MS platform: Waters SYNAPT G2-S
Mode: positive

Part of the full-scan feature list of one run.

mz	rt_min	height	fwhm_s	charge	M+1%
171.099	2.46	1.3e3	20	-	-
113.987	2.46	9.8e2	25	-	-
182.962	2.46	3.9e2	113	-	-
116.975	2.46	3.8e2	20	-	-
251.908	2.46	3.2e2	41	-	-
156.965	2.46	2.2e2	32	-	-
570.281	2.52	6.9e2	61	-	-
242.890	2.52	4.2e2	45	-	-
109.970	2.52	3.8e2	101	-	-
193.085	2.52	3.0e2	81	-	-
220.110	2.52	2.9e2	28	-	-
251.125	2.60	8.9e2	20	-	-
138.964	2.60	6.0e2	121	-	-
348.071	2.60	3.9e2	53	-	-
367.827	2.60	3.5e2	60	-	-
185.928	2.60	3.5e2	41	-	-
181.988	2.60	2.5e2	36	-	-
209.947	2.65	4.6e2	60	-	-
114.965	2.65	3.9e2	48	-	-
301.139	2.65	2.2e2	28	-	-
210.112	2.73	7.3e2	16	-	-
291.862	2.73	6.7e2	56	-	-
361.274	2.73	4.6e2	48	-	-
242.893	2.73	4.0e2	28	-	-
168.926	2.73	2.7e2	56	-	-
313.880	2.79	3.2e2	28	-	-
275.889	2.87	5.2e2	101	-	-
125.973	2.87	3.0e2	129	-	-
183.034	2.93	1.3e3	28	-	-
214.918	2.93	6.5e2	43	-	-
197.918	2.93	5.7e2	128	-	-
136.931	2.93	5.4e2	61	-	-
357.845	2.93	4.4e2	48	-	-
165.923	2.93	3.2e2	124	-	-
546.280	2.93	3.0e2	69	-	-
653.667	2.93	2.8e2	23	3	188
154.990	2.93	2.3e2	28	-	-
190.955	2.93	1.5e2	23	-	-
191.932	2.99	8.9e2	149	-	-
261.831	2.99	8.0e2	16	-	-
439.291	2.99	5.5e2	15	-	-
303.175	2.99	5.5e2	25	-	-
241.883	2.99	4.9e2	71	-	-
243.899	2.99	4.6e2	92	-	-
806.569	2.99	3.4e2	119	-	-
375.851	2.99	3.0e2	40	-	-
202.122	3.07	1.6e3	16	-	-
288.922	3.07	6.0e2	61	-	-
202.109	3.07	5.4e2	16	-	-
207.098	3.07	5.3e2	51	-	-
307.082	3.07	3.3e2	40	-	-
158.118	3.12	1.3e3	21	-	-
114.963	3.12	5.0e2	56	-	-
145.930	3.12	3.2e2	56	-	-
223.096	3.12	3.2e2	32	-	-
273.856	3.12	2.4e2	36	-	-
239.955	3.12	2.1e2	36	-	-
138.990	3.20	7.2e2	77	-	-
116.973	3.20	4.9e2	36	-	-
297.875	3.20	2.7e2	36	-	-
182.057	3.20	1.7e2	53	-	-
216.123	3.26	1.3e3	28	-	-
197.914	3.26	8.3e2	51	-	-
273.889	3.26	3.5e2	80	-	-
130.008	3.26	2.9e2	141	-	-
174.939	3.26	2.3e2	64	-	-
230.886	3.26	2.2e2	23	-	-
156.890	3.34	1.3e3	249	-	-
120.081	3.34	8.9e2	36	-	-
347.203	3.34	6.7e2	16	-	-
173.931	3.34	6.2e2	28	-	-
287.919	3.34	5.4e2	36	-	-
310.937	3.34	4.4e2	28	-	-
206.950	3.34	4.1e2	68	-	-
221.074	3.34	3.5e2	36	-	-
133.064	3.34	3.2e2	60	-	-
248.905	3.34	2.9e2	45	-	-
116.951	3.34	2.7e2	69	-	-
109.960	3.34	1.5e2	36	-	-
102.013	3.40	9.0e2	237	-	-
111.969	3.40	8.4e2	266	-	-
218.867	3.40	3.3e2	177	-	-
258.885	3.40	3.0e2	73	-	-
178.122	3.40	2.3e2	51	-	-
780.786	3.45	4.7e2	15	-	-
110.009	3.45	3.8e2	20	-	-
185.885	3.45	3.8e2	84	-	-
282.222	3.45	3.5e2	177	-	-
119.090	3.45	3.0e2	89	-	-
124.977	3.45	2.2e2	56	-	-
166.087	3.45	2.0e2	36	-	-
125.986	3.53	9.5e2	210	-	-
331.882	3.53	3.9e2	197	-	-
221.162	3.53	3.6e2	116	-	-
255.879	3.53	3.6e2	68	-	-
130.066	3.59	1.0e3	23	-	-
251.902	3.59	6.0e2	60	-	-
242.889	3.59	5.9e2	36	-	-
174.128	3.59	5.7e2	69	-	-
234.864	3.59	4.5e2	56	-	-
